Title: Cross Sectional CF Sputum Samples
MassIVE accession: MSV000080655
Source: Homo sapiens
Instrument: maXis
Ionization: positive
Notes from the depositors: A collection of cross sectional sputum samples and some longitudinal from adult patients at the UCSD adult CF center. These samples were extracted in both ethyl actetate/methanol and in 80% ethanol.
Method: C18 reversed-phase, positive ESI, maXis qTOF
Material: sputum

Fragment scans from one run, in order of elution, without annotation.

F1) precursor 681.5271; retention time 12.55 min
|| m/z || Abund ||
|| 216.9225 || 190 ||
|| 226.9509 || 170 ||
|| 235.0570 || 254 ||
|| 439.1972 || 312 ||
|| 495.2650 || 891 ||
|| 496.2745 || 177 ||
|| 551.3251 || 954 ||
|| 552.3336 || 214 ||
|| 560.4986 || 193 ||
|| 607.3891 || 999 ||
|| 608.3923 || 473 ||
|| 609.3972 || 215 ||
|| 663.4622 || 500 ||
|| 665.4581 || 162 ||

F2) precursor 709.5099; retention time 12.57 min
|| m/z || Abund ||
|| 288.1495 || 151 ||
|| 495.2651 || 281 ||
|| 496.2766 || 180 ||
|| 551.3283 || 442 ||
|| 552.3278 || 269 ||
|| 607.3903 || 841 ||
|| 608.3937 || 318 ||
|| 639.4960 || 362 ||
|| 640.5042 || 346 ||
|| 663.4558 || 999 ||
|| 664.4550 || 403 ||
|| 665.4549 || 141 ||
|| 705.5217 || 229 ||
|| 706.5283 || 154 ||

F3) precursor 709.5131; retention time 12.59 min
|| m/z || Abund ||
|| 439.2036 || 85 ||
|| 495.2650 || 377 ||
|| 496.2657 || 189 ||
|| 551.3270 || 739 ||
|| 552.3301 || 223 ||
|| 553.3297 || 93 ||
|| 607.3898 || 999 ||
|| 608.3965 || 518 ||
|| 609.4001 || 112 ||
|| 639.4922 || 223 ||
|| 640.4943 || 156 ||
|| 663.4562 || 517 ||
|| 664.4598 || 369 ||
|| 665.4575 || 101 ||

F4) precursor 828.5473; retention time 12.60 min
|| m/z || Abund ||
|| 114.9321 || 59 ||
|| 124.0876 || 155 ||
|| 148.0878 || 98 ||
|| 162.1046 || 69 ||
|| 164.1114 || 77 ||
|| 165.1124 || 284 ||
|| 166.0971 || 999 ||
|| 167.0984 || 89 ||
|| 168.1107 || 77 ||
|| 184.0688 || 114 ||
|| 206.9079 || 59 ||
|| 216.9247 || 101 ||
|| 325.0919 || 69 ||
|| 560.5104 || 76 ||

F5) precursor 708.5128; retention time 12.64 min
|| m/z || Abund ||
|| 495.2657 || 527 ||
|| 496.2691 || 257 ||
|| 551.3278 || 906 ||
|| 552.3317 || 388 ||
|| 553.3375 || 103 ||
|| 607.3900 || 999 ||
|| 608.3946 || 510 ||
|| 609.3945 || 156 ||
|| 639.4953 || 78 ||
|| 663.4532 || 895 ||
|| 663.5321 || 96 ||
|| 664.4553 || 411 ||
|| 665.4621 || 147 ||
|| 687.4535 || 73 ||

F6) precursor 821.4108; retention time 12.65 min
|| m/z || Abund ||
|| 109.8910 || 104 ||
|| 156.1389 || 263 ||
|| 157.1121 || 104 ||
|| 161.1091 || 106 ||
|| 162.1048 || 205 ||
|| 171.0194 || 116 ||
|| 175.0832 || 152 ||
|| 233.0251 || 106 ||
|| 422.8700 || 113 ||
|| 559.0016 || 106 ||
|| 685.4361 || 999 ||
|| 686.4442 || 413 ||
|| 686.5234 || 145 ||
|| 687.4453 || 261 ||

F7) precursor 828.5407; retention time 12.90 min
|| m/z || Abund ||
|| 123.0890 || 142 ||
|| 124.0856 || 155 ||
|| 148.0871 || 203 ||
|| 163.8627 || 136 ||
|| 165.1116 || 259 ||
|| 165.1452 || 153 ||
|| 166.0952 || 999 ||
|| 167.0952 || 166 ||
|| 216.9232 || 147 ||
|| 226.9581 || 201 ||
|| 235.0524 || 134 ||
|| 331.8300 || 130 ||
|| 350.9389 || 134 ||
|| 607.3992 || 144 ||

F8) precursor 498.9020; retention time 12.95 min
|| m/z || Abund ||
|| 90.9773 || 999 ||
|| 104.9911 || 468 ||
|| 124.0906 || 359 ||
|| 135.0031 || 378 ||
|| 156.9873 || 359 ||
|| 158.9642 || 583 ||
|| 161.0079 || 423 ||
|| 176.0663 || 371 ||
|| 180.0658 || 378 ||
|| 181.0969 || 423 ||
|| 184.8869 || 538 ||
|| 226.9464 || 634 ||
|| 271.2785 || 378 ||
|| 478.5300 || 378 ||

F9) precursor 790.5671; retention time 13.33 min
|| m/z || Abund ||
|| 138.0316 || 153 ||
|| 184.0722 || 999 ||
|| 185.0790 || 145 ||
|| 311.1212 || 158 ||
|| 339.2917 || 326 ||
|| 341.3091 || 143 ||
|| 408.9472 || 148 ||
|| 566.6542 || 140 ||
|| 605.3707 || 148 ||
|| 605.5466 || 466 ||
|| 606.5566 || 486 ||
|| 646.6562 || 145 ||
|| 647.4805 || 140 ||
|| 648.4859 || 163 ||
